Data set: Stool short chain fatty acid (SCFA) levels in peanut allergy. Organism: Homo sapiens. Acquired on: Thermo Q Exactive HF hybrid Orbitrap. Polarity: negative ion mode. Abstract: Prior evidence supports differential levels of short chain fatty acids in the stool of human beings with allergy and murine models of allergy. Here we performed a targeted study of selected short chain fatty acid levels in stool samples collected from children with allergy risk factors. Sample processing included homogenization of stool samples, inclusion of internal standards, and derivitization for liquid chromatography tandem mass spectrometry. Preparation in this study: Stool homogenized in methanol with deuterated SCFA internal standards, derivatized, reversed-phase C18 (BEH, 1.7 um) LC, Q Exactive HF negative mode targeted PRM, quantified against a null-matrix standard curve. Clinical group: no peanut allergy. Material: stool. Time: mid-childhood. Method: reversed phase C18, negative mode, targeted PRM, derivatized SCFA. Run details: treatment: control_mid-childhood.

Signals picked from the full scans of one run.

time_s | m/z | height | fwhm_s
635 | 445.084 | 8.8e3 | 16
635 | 252.883 | 6.5e3 | 5
635 | 366.875 | 5.8e3 | 13
635 | 184.896 | 5.5e3 | 4
635 | 336.856 | 5.4e3 | 12
635 | 357.191 | 5.2e3 | 7
635 | 297.061 | 2.1e4 | 3
635 | 324.943 | 6.2e3 | 9
635 | 219.845 | 6.1e3 | 15
635 | 210.983 | 6.0e3 | 3
635 | 204.956 | 5.6e3 | 8
635 | 312.836 | 5.3e3 | 6
635 | 168.835 | 6.6e3 | 24
635 | 185.081 | 4.9e3 | 3
635 | 277.906 | 4.8e3 | 4
636 | 356.199 | 1.6e4 | 11
636 | 171.831 | 9.0e3 | 3
636 | 236.887 | 5.5e3 | 4
636 | 225.915 | 5.0e3 | 5
636 | 457.184 | 1.5e4 | 3
636 | 215.165 | 8.9e3 | 5
636 | 180.929 | 6.6e3 | 12
636 | 369.127 | 6.5e3 | 15
636 | 356.924 | 5.9e3 | 9
636 | 439.094 | 5.8e3 | 3
636 | 163.941 | 5.4e3 | 6
636 | 362.173 | 9.4e3 | 2
636 | 398.126 | 8.7e3 | 3
636 | 282.954 | 5.4e3 | 3
636 | 273.923 | 5.3e3 | 7
637 | 371.107 | 1.7e4 | 3
637 | 443.106 | 1.1e4 | 4
637 | 230.909 | 6.6e3 | 11
637 | 373.104 | 7.2e3 | 3
637 | 185.006 | 6.3e3 | 17
637 | 392.870 | 5.3e3 | 2
637 | 413.073 | 5.2e3 | 3
637 | 237.924 | 4.9e3 | 6
637 | 411.855 | 4.7e3 | 3
637 | 297.064 | 1.7e4 | 2
637 | 346.177 | 1.1e4 | 3
637 | 488.829 | 7.2e3 | 11
637 | 410.170 | 6.4e3 | 3
637 | 450.127 | 5.4e3 | 3
637 | 179.902 | 5.3e3 | 17
637 | 239.129 | 5.2e3 | 4
637 | 459.885 | 5.2e3 | 4
637 | 477.154 | 5.0e3 | 6
637 | 243.956 | 4.7e3 | 4
638 | 174.915 | 7.3e3 | 2
638 | 286.096 | 1.1e4 | 3
638 | 290.197 | 1.1e4 | 9
638 | 171.831 | 7.1e3 | 2
638 | 357.156 | 6.8e3 | 7
638 | 369.157 | 6.7e3 | 2
638 | 327.218 | 6.0e3 | 3
638 | 172.829 | 5.7e3 | 5
638 | 235.863 | 5.3e3 | 2
638 | 153.932 | 5.0e3 | 8
638 | 297.244 | 1.8e4 | 8
638 | 174.996 | 1.1e4 | 13
638 | 387.115 | 5.1e3 | 5
638 | 270.089 | 2.3e4 | 3
638 | 254.906 | 5.9e3 | 6
638 | 190.888 | 4.9e3 | 6
639 | 305.119 | 1.6e4 | 2
639 | 313.116 | 1.4e4 | 3
639 | 496.321 | 8.1e3 | 14
639 | 423.183 | 7.2e3 | 12
639 | 234.158 | 6.2e3 | 20
639 | 315.153 | 7.2e3 | 4
639 | 329.143 | 6.6e3 | 7
639 | 227.038 | 5.6e3 | 7
639 | 296.187 | 5.4e3 | 2
639 | 315.058 | 4.7e3 | 2
640 | 243.160 | 2.1e4 | 4
640 | 397.223 | 1.5e4 | 3
640 | 336.856 | 5.3e3 | 5
640 | 286.110 | 1.0e4 | 2
640 | 297.047 | 5.7e3 | 2
640 | 339.127 | 4.7e3 | 3
641 | 184.895 | 5.0e3 | 12
641 | 297.065 | 8.2e3 | 2
641 | 341.060 | 6.1e3 | 3
641 | 174.916 | 5.8e3 | 2
641 | 166.014 | 5.5e3 | 8
641 | 339.181 | 1.6e4 | 3
641 | 285.101 | 1.5e4 | 4
641 | 359.190 | 1.2e4 | 3
641 | 419.076 | 1.0e4 | 3
641 | 409.133 | 8.8e3 | 3
641 | 174.001 | 7.0e3 | 70
641 | 330.110 | 2.3e4 | 4
641 | 402.040 | 1.2e4 | 3
641 | 230.766 | 8.4e3 | 5
641 | 232.764 | 7.4e3 | 4
641 | 384.990 | 6.8e3 | 2
641 | 287.906 | 5.7e3 | 3
641 | 288.901 | 5.3e3 | 3
641 | 199.097 | 5.2e3 | 4
641 | 325.288 | 4.7e3 | 7
642 | 356.831 | 5.5e3 | 6
642 | 315.833 | 5.4e3 | 2
642 | 162.893 | 5.1e3 | 2
642 | 237.924 | 4.9e3 | 3
642 | 299.186 | 8.0e3 | 4
642 | 186.914 | 6.4e3 | 5
642 | 265.181 | 2.1e4 | 3
642 | 377.158 | 1.5e4 | 4
642 | 171.831 | 7.6e3 | 4
642 | 163.940 | 6.6e3 | 7
642 | 285.207 | 6.3e3 | 7
642 | 430.929 | 5.8e3 | 12
642 | 312.859 | 5.0e3 | 4
642 | 299.160 | 2.1e4 | 2
642 | 243.124 | 6.0e3 | 19
643 | 414.150 | 1.5e4 | 5
643 | 156.894 | 5.7e3 | 6
643 | 367.907 | 5.4e3 | 3
643 | 411.894 | 4.8e3 | 8
643 | 379.120 | 7.8e3 | 6
643 | 264.909 | 4.7e3 | 8
644 | 213.149 | 4.9e3 | 3
644 | 325.080 | 4.8e3 | 2
644 | 299.160 | 2.2e4 | 3
644 | 171.831 | 7.3e3 | 5
644 | 411.132 | 5.6e3 | 3
644 | 358.178 | 5.2e3 | 3
644 | 314.168 | 5.2e3 | 2
644 | 215.092 | 4.8e3 | 2
645 | 358.141 | 6.7e3 | 13
645 | 282.936 | 5.5e3 | 16
645 | 255.151 | 1.5e4 | 4
645 | 297.244 | 1.2e4 | 5
645 | 174.997 | 1.1e4 | 5
645 | 357.156 | 1.1e4 | 4
645 | 235.990 | 8.2e3 | 9
645 | 377.844 | 5.1e3 | 3
645 | 222.911 | 5.0e3 | 4
645 | 337.185 | 5.0e3 | 4
645 | 437.849 | 4.9e3 | 4
645 | 228.994 | 4.8e3 | 12
645 | 218.934 | 5.0e3 | 7
645 | 171.027 | 5.0e3 | 19
645 | 229.937 | 4.9e3 | 5
645 | 218.057 | 4.8e3 | 2
646 | 335.148 | 6.4e3 | 2
646 | 212.100 | 6.4e3 | 3
647 | 347.010 | 7.4e3 | 3
647 | 287.223 | 5.8e3 | 6
647 | 349.008 | 5.7e3 | 3
647 | 288.094 | 8.4e3 | 3
647 | 215.165 | 7.3e3 | 3
647 | 444.891 | 6.9e3 | 16
647 | 338.198 | 5.3e3 | 3
648 | 370.141 | 5.1e3 | 4
648 | 367.907 | 4.9e3 | 5
648 | 185.118 | 7.4e3 | 9
648 | 172.829 | 5.3e3 | 6
648 | 171.831 | 7.4e3 | 8
648 | 345.207 | 5.3e3 | 3
648 | 315.181 | 6.5e3 | 4
648 | 225.915 | 6.3e3 | 11
648 | 387.115 | 4.9e3 | 8
649 | 299.160 | 1.8e4 | 2
649 | 287.906 | 5.2e3 | 6
649 | 477.154 | 7.5e3 | 15
649 | 436.101 | 6.8e3 | 2
649 | 275.906 | 6.4e3 | 10
649 | 166.014 | 5.3e3 | 4
649 | 153.932 | 5.2e3 | 4
649 | 174.996 | 1.0e4 | 5
649 | 297.243 | 9.4e3 | 4
649 | 248.080 | 5.8e3 | 3
649 | 188.951 | 5.7e3 | 3
649 | 379.120 | 5.2e3 | 3
649 | 292.871 | 5.1e3 | 8
649 | 437.849 | 4.7e3 | 4
649 | 249.905 | 5.6e3 | 3
649 | 343.186 | 5.4e3 | 6
650 | 215.092 | 5.6e3 | 9
650 | 230.909 | 5.4e3 | 6
650 | 323.150 | 1.6e4 | 4
650 | 190.888 | 4.8e3 | 4
650 | 286.970 | 4.7e3 | 9
650 | 299.160 | 1.6e4 | 3
650 | 425.162 | 7.3e3 | 5
651 | 323.901 | 5.2e3 | 8
651 | 385.169 | 4.7e3 | 2
651 | 337.889 | 5.7e3 | 7
651 | 162.912 | 5.5e3 | 7
652 | 358.861 | 6.3e3 | 1
652 | 179.902 | 4.9e3 | 4
652 | 483.333 | 1.0e4 | 2
652 | 343.080 | 9.2e3 | 2
652 | 188.907 | 5.4e3 | 15
652 | 292.871 | 5.2e3 | 2
652 | 343.186 | 4.7e3 | 4
652 | 168.835 | 6.3e3 | 5
652 | 188.035 | 5.1e3 | 2
